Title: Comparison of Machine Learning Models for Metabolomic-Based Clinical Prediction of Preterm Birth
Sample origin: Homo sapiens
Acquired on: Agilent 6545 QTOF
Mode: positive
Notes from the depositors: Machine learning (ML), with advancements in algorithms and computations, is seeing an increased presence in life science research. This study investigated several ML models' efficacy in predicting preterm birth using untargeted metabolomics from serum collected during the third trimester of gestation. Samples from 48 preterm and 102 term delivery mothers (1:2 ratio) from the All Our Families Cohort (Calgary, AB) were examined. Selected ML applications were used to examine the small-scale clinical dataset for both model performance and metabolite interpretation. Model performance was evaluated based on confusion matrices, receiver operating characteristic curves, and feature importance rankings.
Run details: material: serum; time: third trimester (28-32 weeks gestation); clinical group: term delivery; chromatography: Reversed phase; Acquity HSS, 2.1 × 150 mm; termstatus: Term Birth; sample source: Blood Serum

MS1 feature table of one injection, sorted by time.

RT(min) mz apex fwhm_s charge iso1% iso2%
4.82 131.001 5.0e2 5 - - -
4.82 749.451 4.6e2 9 - - -
4.82 895.014 1.2e3 11 1 56 -
4.82 676.669 9.6e2 4 3 110 -
4.82 887.013 8.0e2 11 - - -
4.82 429.268 6.7e2 3 - - -
4.83 272.185 2.7e3 3 1 16 -
4.83 580.345 1.4e3 5 1 38 -
4.83 894.013 6.5e2 15 2 101 -
4.83 242.211 5.9e2 3 - - -
4.83 844.491 5.3e2 28 - - -
4.83 95.086 4.8e2 5 - - -
4.83 846.989 4.8e2 13 - - -
4.83 203.067 4.7e2 5 - - -
4.83 191.068 1.2e3 4 - - -
4.83 318.165 1.2e3 4 2 31 -
4.83 475.324 1.1e3 3 - - -
4.83 753.939 6.3e2 12 - - -
4.83 917.028 5.0e2 16 2 121 -
4.83 902.020 5.0e2 15 - - -
4.84 613.339 1.7e3 3 1 28 -
4.84 538.809 1.6e3 13 1 26 -
4.84 698.405 7.3e2 13 2 84 -
4.84 613.375 4.7e2 12 - - -
4.84 788.466 2.1e3 15 1 53 -
4.84 941.544 1.3e3 14 2 86 -
4.84 151.075 6.5e2 3 - - -
4.84 950.046 4.9e2 13 - - -
4.84 956.557 4.8e2 28 - - -
4.84 819.418 4.6e2 7 - - -
4.85 455.262 1.1e3 3 - - -
4.85 123.081 9.9e2 4 - - -
4.85 655.735 9.1e2 9 - - -
4.85 201.112 7.9e2 4 - - -
4.85 180.045 4.8e2 3 - - -
4.85 958.055 4.7e2 14 - - -
4.85 480.266 4.6e2 16 - - -
4.86 957.573 3.0e3 16 1 46 -
4.86 483.275 1.2e3 15 2 61 -
4.86 583.853 5.3e2 17 2 61 -
4.86 535.801 5.1e2 12 - - -
4.86 699.410 5.0e2 13 - - -
4.86 950.549 1.1e3 12 2 87 -
4.86 472.284 9.0e2 13 2 65 -
4.86 527.818 7.4e2 13 - - -
4.86 545.817 5.0e2 12 - - -
4.86 973.063 4.6e2 16 - - -
4.87 225.073 3.4e3 5 1 10 -
4.87 225.110 2.1e3 9 - - -
4.87 461.293 1.3e3 13 - - -
4.87 691.413 7.7e2 21 - - -
4.87 692.413 5.6e2 20 - - -
4.87 124.534 5.6e2 4 - - -
4.87 613.712 4.8e2 10 - - -
4.87 207.099 9.5e2 4 - - -
4.87 754.439 6.9e2 12 - - -
4.87 655.534 6.6e2 7 - - -
4.87 837.483 5.8e2 16 - - -
4.87 749.447 5.5e2 21 - - -
4.87 713.413 5.1e2 13 - - -
4.88 997.078 8.0e2 10 2 127 -
4.88 819.164 5.0e2 7 2 63 -
4.88 317.156 1.5e3 9 - - -
4.88 372.225 1.3e3 3 1 30 -
4.88 162.089 1.1e3 3 - - -
4.88 809.472 7.8e2 12 - - -
4.88 461.794 7.0e2 13 - - -
4.88 949.548 6.8e2 18 - - -
4.89 352.165 3.5e3 3 1 24 -
4.89 181.084 1.6e3 3 - - -
4.89 539.312 1.1e3 13 - - -
4.89 594.844 8.9e2 16 2 62 -
4.89 528.320 6.1e2 16 - - -
4.89 140.107 1.6e3 3 - - -
4.89 650.735 4.7e2 10 - - -
4.90 153.055 1.9e3 4 - - -
4.90 703.413 1.2e3 12 1 47 -
4.90 687.416 5.6e2 15 3 63 -
4.90 543.314 4.9e2 24 - - -
4.90 893.018 5.3e2 16 - - -
4.90 765.450 4.6e2 26 - - -
4.91 239.125 2.0e3 4 - - -
4.91 865.506 6.5e2 12 2 65 -
4.91 182.088 6.4e2 8 - - -
4.91 902.524 5.6e2 19 2 62 -
4.92 483.289 1.2e3 3 1 27 -
4.92 516.827 1.0e3 12 2 64 -
4.92 583.351 7.1e2 13 - - -
4.92 948.551 5.9e2 17 - - -
4.92 998.583 5.0e2 21 - - -
4.92 481.276 4.9e2 4 - - -
4.92 221.078 1.8e3 4 - - -
4.92 899.533 1.3e3 15 1 70 36
4.92 809.973 6.4e2 12 - - -
4.92 572.862 6.1e2 15 - - -
4.92 199.131 5.9e2 3 - - -
4.92 638.885 5.5e2 17 - - -
4.92 628.395 5.2e2 13 - - -
4.93 683.426 6.1e2 16 - - -
4.93 865.006 5.6e2 13 - - -
4.93 921.543 5.3e2 16 - - -
4.93 824.481 4.6e2 28 - - -
4.93 199.094 3.0e3 3 - - -
4.93 971.371 8.6e2 3 1 47 -
4.93 657.372 7.8e2 3 - - -
4.94 594.344 1.6e3 15 - - -
4.94 340.178 1.0e3 3 - - -
4.94 486.190 7.8e2 4 2 59 -
4.94 706.415 7.0e2 16 - - -
4.94 810.476 4.6e2 10 - - -
4.94 949.053 5.1e2 17 - - -
4.95 649.877 1.4e3 15 2 86 -
4.95 205.096 9.3e2 2 - - -
4.95 329.184 5.4e2 2 - - -
4.95 811.479 4.8e2 19 - - -
4.95 178.086 4.6e2 4 - - -
4.95 329.156 1.3e3 5 - - -
4.95 435.219 8.8e2 6 - - -
4.95 636.371 8.0e2 21 - - -
4.95 288.033 6.9e2 3 - - -
4.95 169.086 6.6e2 4 - - -
4.95 694.417 6.5e2 17 - - -
4.95 750.453 5.2e2 15 - - -
4.96 490.321 1.9e3 3 1 21 -
4.96 265.104 9.9e2 5 - - -
4.96 238.143 9.5e2 3 - - -
4.96 572.360 9.3e2 14 - - -
4.96 414.201 6.0e2 3 - - -
4.96 345.187 5.9e2 9 - - -
4.96 976.073 5.5e2 12 1 73 -
4.97 109.064 9.1e2 4 - - -
4.97 802.480 6.8e2 21 - - -
4.97 627.894 6.8e2 12 - - -
4.97 712.419 5.5e2 17 - - -
4.97 256.124 4.6e2 5 - - -
4.97 279.181 1.1e3 3 - - -
4.97 140.094 8.7e2 3 - - -
4.97 359.167 6.8e2 4 - - -
4.98 920.539 6.5e2 14 2 96 -
4.98 639.387 5.7e2 16 - - -
4.98 465.266 2.6e3 5 1 20 -
4.98 165.089 2.0e3 3 - - -
4.98 705.412 1.6e3 15 - - -
4.98 976.573 7.1e2 10 - - -
4.98 742.301 6.7e2 3 - - -
4.98 566.330 6.0e2 4 - - -
4.99 654.382 4.7e2 35 - - -
4.99 207.099 1.3e3 5 - - -
4.99 814.481 7.9e2 14 1 69 -
5.00 271.078 2.0e3 3 - - -
5.00 271.115 1.6e3 5 - - -
5.00 179.064 1.1e3 4 - - -
5.00 803.479 5.1e2 21 - - -
5.00 196.094 8.0e2 5 - - -
5.00 761.947 6.3e2 13 - - -
5.01 221.114 1.7e3 9 - - -
5.01 761.448 1.7e3 14 - - -
5.01 705.912 1.2e3 15 - - -
5.01 747.439 6.6e2 19 - - -
5.02 816.480 1.8e3 13 1 53 -
5.02 372.225 8.1e2 4 - - -
5.02 873.517 5.6e2 18 - - -
5.02 175.073 1.2e3 4 - - -
5.02 991.583 4.7e2 21 - - -
5.03 109.101 2.8e3 3 - - -
5.03 760.945 1.4e3 13 - - -
5.03 138.531 6.1e2 3 - - -
5.03 115.964 4.6e2 127 - - -
5.03 105.033 1.3e3 3 - - -
5.03 219.063 9.6e2 3 - - -
5.03 362.189 9.2e2 4 2 40 -
5.03 131.001 4.9e2 11 - - -
5.04 297.130 4.6e2 9 - - -
5.04 816.981 1.4e3 12 1 30 -
5.04 111.080 1.4e3 4 - - -
5.04 984.083 9.4e2 13 - - -
5.04 153.091 8.1e2 8 - - -
5.04 823.486 5.6e2 16 - - -
5.04 125.540 5.2e2 2 - - -
5.05 927.548 1.6e3 13 - - -
5.05 361.182 1.6e3 7 - - -
5.05 235.094 1.4e3 3 - - -
5.05 872.013 1.4e3 13 2 109 -
5.05 114.091 1.1e3 3 - - -
5.05 215.127 8.4e2 4 - - -
5.05 257.099 7.8e2 3 - - -
5.06 925.548 6.4e2 17 1 66 -
5.06 247.093 3.0e3 3 - - -
5.06 219.099 6.2e2 4 - - -
5.06 858.503 5.0e2 31 - - -
5.07 249.109 1.4e3 6 - - -
5.07 823.988 4.7e2 17 - - -
5.08 199.094 2.3e3 4 - - -
5.08 479.245 5.3e2 6 - - -
5.08 244.108 5.1e2 3 - - -
5.08 241.104 3.4e3 3 1 10 -
5.08 129.110 9.7e2 6 - - -
5.08 534.346 7.9e2 3 - - -
5.08 990.586 6.0e2 16 - - -
5.08 188.070 4.9e2 3 - - -
5.09 928.048 1.5e3 12 2 71 -
5.09 983.081 1.1e3 13 - - -
5.09 879.521 6.0e2 12 2 66 -
5.09 934.552 5.6e2 14 1 91 -
5.09 279.083 9.4e2 3 - - -
5.09 386.273 5.3e2 8 - - -
5.10 239.089 2.7e3 7 1 15 -
5.10 177.088 2.0e3 3 - - -
5.10 984.583 5.8e2 17 - - -
5.10 389.213 5.1e2 7 - - -
5.10 509.292 1.4e3 5 1 26 -
5.10 124.557 8.7e2 7 - - -
5.10 935.054 5.3e2 17 - - -
5.11 335.137 3.0e3 5 1 13 -
5.11 145.070 2.2e3 8 - - -
5.11 199.131 5.0e2 5 - - -
5.11 913.544 4.9e2 24 - - -
5.11 232.985 4.7e2 9 - - -
5.11 983.583 1.5e3 12 - - -
5.11 189.089 1.5e3 3 - - -
5.11 287.146 1.0e3 21 - - -
5.11 384.203 7.1e2 3 - - -
5.13 207.063 2.1e3 3 1 16 -
5.13 969.571 4.7e2 22 - - -
5.13 879.020 5.1e2 15 - - -
5.14 990.086 4.7e2 16 - - -
5.15 483.292 8.8e2 4 - - -
5.15 663.266 5.7e2 3 2 53 -
5.15 109.101 1.8e3 3 - - -
5.15 300.216 1.1e3 3 - - -
5.16 251.089 1.7e3 3 - - -
5.17 269.099 2.1e3 3 - - -
5.18 235.144 5.9e2 3 - - -
5.19 583.329 1.6e3 3 1 27 -
5.19 406.215 8.2e2 4 - - -
5.19 227.161 5.0e2 3 - - -
5.19 150.091 8.9e2 5 - - -
5.19 131.085 6.5e2 4 - - -
5.20 240.121 1.0e3 4 - - -
5.20 203.094 5.8e2 3 - - -
5.21 553.318 7.9e2 5 - - -
5.21 210.110 5.3e2 3 - - -
5.21 608.375 5.2e2 4 - - -
5.21 164.104 5.1e2 4 - - -
5.21 251.125 3.4e3 8 1 15 -
5.22 405.208 1.5e3 7 - - -
5.22 135.044 1.0e3 4 - - -
5.22 222.149 5.6e2 4 - - -
5.22 107.513 4.8e2 3 - - -
5.23 207.099 3.4e3 3 - - -
5.23 317.192 2.9e3 9 - - -
5.23 269.136 1.8e3 8 - - -
5.23 263.125 5.1e2 4 - - -
5.23 245.116 5.1e2 5 - - -
5.23 128.026 4.7e2 4 - - -
5.23 430.299 5.0e2 7 - - -
5.25 207.159 1.6e3 11 - - -
5.25 318.196 4.8e2 9 - - -
5.25 725.744 1.4e3 3 2 59 -
5.25 316.172 1.1e3 5 - - -
5.25 123.057 9.5e2 11 - - -
5.25 731.756 7.3e2 4 2 57 -
5.26 291.111 1.7e3 11 - - -
5.26 283.114 1.4e3 5 - - -
5.26 299.182 8.3e2 7 - - -
5.26 428.229 6.2e2 3 - - -
5.27 243.120 9.3e2 6 - - -
5.27 728.749 7.4e2 4 2 66 -
5.27 736.734 6.3e2 4 2 69 -
5.27 222.110 5.2e2 4 - - -
5.28 279.120 1.4e3 4 - - -
5.28 186.149 8.2e2 6 - - -
5.29 321.130 8.7e2 11 - - -
5.29 497.308 7.1e2 6 - - -
5.29 295.151 6.4e2 12 - - -
5.29 627.354 5.4e2 3 - - -
5.29 386.240 9.9e2 4 - - -
5.29 297.130 9.6e2 5 - - -
5.30 231.158 2.5e3 3 - - -
5.30 343.172 3.4e3 4 1 15 -
5.30 208.130 1.9e3 5 - - -
5.30 206.115 1.2e3 4 - - -
5.30 144.062 7.0e2 3 - - -
5.31 329.156 8.3e2 7 - - -
5.32 261.110 1.3e3 4 - - -
5.34 218.094 7.8e2 3 - - -
5.34 267.156 7.2e2 5 - - -
5.34 231.023 1.4e3 4 - - -
5.35 450.240 6.6e2 4 - - -
5.35 327.177 5.4e2 11 - - -
5.35 223.094 1.5e3 5 - - -
5.35 449.234 1.2e3 8 - - -
5.35 245.115 6.1e2 5 - - -
5.37 325.125 1.6e3 3 - - -
5.37 125.541 7.8e2 12 - - -
5.37 265.141 5.3e2 10 - - -
5.38 293.135 5.3e2 38 - - -
5.39 215.065 1.0e3 9 - - -
5.39 163.073 5.8e2 3 - - -
5.40 218.211 1.1e3 3 - - -
5.41 207.099 1.8e3 4 - - -
5.41 285.131 1.2e3 4 - - -
5.41 331.172 6.4e2 11 - - -
5.41 472.255 4.8e2 2 - - -
5.42 197.117 1.4e3 4 - - -
5.42 272.185 1.2e3 4 - - -
5.42 647.211 7.1e2 3 - - -
5.42 197.078 5.8e2 3 - - -
5.43 638.724 3.2e3 3 2 59 -
5.43 657.699 4.8e2 3 - - -
5.43 179.106 4.6e2 7 - - -
5.43 630.741 1.5e3 3 2 73 -
5.43 237.110 1.2e3 6 - - -
5.43 209.114 1.1e3 5 - - -
5.44 523.308 2.6e3 7 1 27 -
5.44 646.709 7.8e2 4 - - -
5.45 121.557 9.3e2 3 - - -
5.45 107.070 7.5e2 4 - - -
5.45 247.085 1.3e3 3 - - -
5.45 145.017 5.5e2 3 - - -
5.46 101.043 9.6e2 3 - - -
5.46 425.300 1.7e3 3 1 21 -
5.46 373.182 1.1e3 3 - - -
5.46 493.261 7.9e2 7 - - -
5.46 221.078 5.1e2 5 - - -
5.46 241.104 4.6e2 5 - - -
5.47 494.267 5.1e2 3 - - -
5.48 227.161 5.4e2 3 - - -
5.48 241.203 1.3e3 4 2 37 -
5.49 287.146 2.7e3 3 - - -
5.49 386.241 6.7e2 3 - - -
5.49 608.376 5.0e2 16 - - -
5.50 279.120 1.3e3 9 - - -
5.50 191.068 1.2e3 4 - - -
5.50 182.190 8.8e2 3 - - -
5.50 123.080 8.1e2 5 - - -
5.50 273.168 2.3e3 3 1 14 -
5.50 265.104 5.7e2 5 - - -
5.50 165.067 5.0e2 3 - - -
5.51 343.172 1.8e3 4 1 17 -
5.51 211.094 1.7e3 3 - - -
5.51 171.101 7.8e2 4 - - -
5.51 284.057 6.5e2 3 - - -
5.51 134.547 2.1e3 3 - - -
5.51 227.059 1.1e3 3 - - -
5.51 214.143 8.0e2 3 - - -
5.51 208.086 5.2e2 1 - - -
5.52 253.140 3.0e3 4 1 13 -
5.52 227.126 1.5e3 5 - - -
5.52 233.076 1.0e3 4 - - -
5.52 406.248 1.5e3 8 - - -
5.52 125.095 4.8e2 10 - - -
5.53 567.334 1.8e3 6 - - -
5.53 223.094 1.1e3 4 - - -
5.53 497.308 5.6e2 5 - - -
5.54 277.102 5.0e2 4 - - -
5.54 400.289 4.8e2 9 - - -
5.55 215.127 8.7e2 4 - - -
5.55 568.337 5.0e2 6 - - -
5.56 375.198 8.2e2 10 - - -
5.56 537.287 5.9e2 6 - - -
5.56 225.146 8.2e2 5 - - -
5.57 327.176 4.6e2 8 - - -
5.57 259.141 1.5e3 6 - - -
5.57 160.991 1.1e3 3 - - -
5.57 137.054 6.0e2 5 - - -
5.58 269.136 1.6e3 7 - - -
5.58 283.151 1.3e3 4 - - -
5.58 217.990 1.1e3 3 - - -
5.58 202.017 8.9e2 3 - - -
5.58 235.154 1.4e3 6 - - -
5.59 101.060 1.3e3 5 - - -
5.59 241.068 8.0e2 4 - - -
5.59 179.002 6.7e2 3 - - -
5.60 197.115 1.2e3 4 - - -
5.60 239.125 1.1e3 5 - - -
5.62 351.110 5.4e2 3 - - -
5.62 249.109 2.3e3 9 1 17 -
5.62 271.114 1.8e3 4 - - -
5.62 205.083 8.6e2 10 - - -
5.62 245.174 8.1e2 3 - - -
5.62 281.099 6.1e2 5 - - -
5.62 403.229 5.6e2 10 - - -
5.63 221.078 1.3e3 3 - - -
5.63 136.056 8.7e2 4 - - -
5.63 444.315 6.3e2 9 - - -
5.63 208.130 6.0e2 5 - - -
5.63 191.128 2.8e3 3 - - -
5.63 99.080 2.0e3 4 - - -
5.63 172.028 1.5e3 3 - - -
5.63 465.200 1.1e3 2 - - -
5.63 611.359 9.3e2 7 - - -
5.63 156.067 8.5e2 4 - - -
5.63 202.112 7.6e2 2 - - -
5.63 117.091 6.6e2 3 - - -
5.63 434.158 5.4e2 3 - - -
5.63 238.142 5.4e2 3 - - -
5.63 247.086 4.7e2 2 - - -
5.64 292.070 1.3e3 4 - - -
5.64 235.092 1.3e3 5 - - -
